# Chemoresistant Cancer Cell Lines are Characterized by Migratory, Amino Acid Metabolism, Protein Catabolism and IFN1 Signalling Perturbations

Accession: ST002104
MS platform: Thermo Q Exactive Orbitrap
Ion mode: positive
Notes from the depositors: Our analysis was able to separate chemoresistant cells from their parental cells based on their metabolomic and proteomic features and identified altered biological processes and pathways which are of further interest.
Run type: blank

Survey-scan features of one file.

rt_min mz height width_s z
20.23 146.9638 4.5e5 9 -
20.23 222.1124 3.5e5 45 -
20.23 223.0965 3.0e5 54 -
20.23 129.9581 2.2e5 22 -
20.24 144.9631 1.3e6 14 -
20.24 300.2039 6.1e5 9 -
20.24 260.8330 2.1e5 16 -
20.26 144.9576 8.5e5 8 -
20.26 146.9557 4.4e5 11 -
20.26 258.1100 3.1e5 27 -
20.29 266.8656 3.0e5 19 -
20.29 335.8093 2.3e5 10 -
20.29 176.8906 2.3e5 15 -
20.29 92.0707 1.8e5 8 -
20.30 343.3060 3.5e5 47 -
20.30 308.0912 2.6e5 17 -
20.32 144.9388 7.7e5 27 -
20.32 139.0503 3.3e5 20 -
20.33 370.0128 2.7e5 10 -
20.35 184.9202 3.8e5 26 -
20.38 146.9706 5.7e5 25 -
20.38 462.3504 4.7e5 14 -
20.38 88.0757 3.6e5 54 -
20.38 126.1027 2.1e5 14 -
20.40 178.9034 2.4e5 16 -
20.41 144.9354 6.6e5 11 -
20.41 340.1916 3.2e5 19 -
20.41 186.1241 2.2e5 12 -
20.43 146.9608 5.0e5 6 -
20.43 120.1020 2.7e5 14 -
20.43 215.0940 2.0e5 12 -
20.44 225.1315 4.9e5 17 -
20.44 122.9803 4.1e5 58 -
20.44 144.1029 2.8e5 12 -
20.44 145.8690 2.2e5 13 -
20.44 282.8541 1.8e5 14 -
20.46 145.0308 5.9e5 6 -
20.46 146.9644 4.0e5 19 -
20.46 103.9505 2.4e5 18 -
20.46 147.0296 2.2e5 6 -
20.46 139.0504 2.0e5 7 -
20.46 233.0421 1.8e5 13 -
20.47 165.9829 2.5e5 7 -
20.47 308.0912 2.3e5 6 -
20.47 90.0551 1.9e5 8 -
20.49 123.0554 8.4e5 303 -
20.49 340.3025 5.1e5 27 -
20.49 138.0548 2.0e5 23 -
20.50 618.0731 3.4e5 7 -
20.50 352.2534 3.0e5 25 -
20.50 146.0816 2.4e5 12 -
20.50 217.0332 1.9e5 8 -
20.50 158.9222 1.6e5 14 -
20.52 340.2045 2.2e5 9 -
20.52 324.8655 1.8e5 7 -
20.54 89.0710 4.2e5 94 -
20.54 100.1122 3.6e5 11 -
20.54 342.2649 2.3e5 22 -
20.54 92.0583 1.8e5 48 -
20.55 242.8620 2.5e5 36 -
20.57 147.0035 2.5e5 7 -
20.58 162.9292 3.1e5 41 -
20.58 218.8957 2.7e5 8 -
20.60 355.2231 2.4e5 6 -
20.61 621.5695 2.1e5 10 -
20.61 106.9571 1.6e5 11 -
20.61 176.8906 1.4e5 22 -
20.63 144.9349 6.2e5 16 -
20.63 709.7913 2.6e5 6 -
20.63 235.0806 1.6e5 9 -
20.64 144.9590 7.3e5 6 -
20.64 147.0004 6.0e5 17 -
20.64 180.9042 2.2e5 62 -
20.64 119.0604 1.9e5 16 -
20.66 116.0708 2.2e5 40 -
20.68 621.1928 3.3e5 10 -
20.68 227.1521 2.3e5 12 -
20.68 139.0503 2.1e5 9 -
20.68 456.3530 1.9e5 23 -
20.68 245.1860 1.9e5 44 -
20.69 190.1078 1.9e5 5 -
20.71 710.0771 5.5e5 21 -
20.71 100.1122 3.2e5 22 -
20.71 162.9133 2.2e5 16 -
20.71 178.9031 2.0e5 7 -
20.71 331.8127 1.9e5 8 -
20.72 144.1024 2.5e5 10 -
20.72 228.8849 1.8e5 9 -
20.72 288.2531 1.7e5 12 -
20.74 383.2174 2.7e5 25 -
20.74 214.8950 1.8e5 23 -
20.75 144.9630 8.7e5 17 -
20.75 146.9569 4.1e5 15 -
20.75 828.2558 2.3e5 8 -
20.77 285.8167 2.2e5 28 -
20.77 170.1173 1.7e5 17 -
20.77 96.9574 1.7e5 6 -
20.77 103.9505 1.5e5 8 -
20.79 145.0031 1.3e6 17 -
20.79 144.9381 5.8e5 31 -
